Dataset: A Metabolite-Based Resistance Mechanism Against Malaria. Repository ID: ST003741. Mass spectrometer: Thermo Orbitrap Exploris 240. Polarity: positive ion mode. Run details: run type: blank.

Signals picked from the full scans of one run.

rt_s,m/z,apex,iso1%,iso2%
803,266.1512,1.2e4,-,-
803,361.3653,1.1e4,-,-
803,156.1129,1.1e4,-,-
804,255.0580,3.2e4,-,-
804,259.0669,2.7e4,-,-
804,257.0531,1.4e4,-,-
804,393.2970,1.3e4,-,-
805,285.2096,1.1e4,-,-
805,172.1061,1.0e4,-,-
806,685.2023,1.4e4,-,-
806,200.1641,1.1e4,-,-
806,230.1747,1.0e4,-,-
807,796.9991,1.5e4,-,-
807,280.2114,1.1e4,-,-
807,381.3398,1.0e4,-,-
808,841.2760,1.6e4,-,-
808,370.2946,1.1e4,-,-
808,212.1642,1.0e4,-,-
808,330.2269,9.3e3,-,-
809,358.2066,1.0e4,-,-
810,227.1222,1.3e4,-,-
811,890.8226,2.1e4,-,-
811,221.1137,1.2e4,-,-
811,211.1437,9.3e3,-,-
811,251.0407,8.5e4,-,-
811,293.0087,3.4e4,-,-
811,248.0478,2.1e4,-,-
811,271.0268,1.7e4,-,-
811,394.3419,1.4e4,-,-
811,184.1441,1.3e4,-,-
811,304.9645,1.1e4,-,-
811,153.1383,1.1e4,-,-
811,307.8903,1.1e4,-,-
811,274.1416,1.0e4,-,-
811,327.0076,9.7e3,-,-
812,248.0416,5.2e4,-,-
812,328.0182,2.3e4,-,-
812,346.9888,1.8e4,-,-
812,368.9708,1.6e4,-,-
812,314.9907,1.3e4,-,-
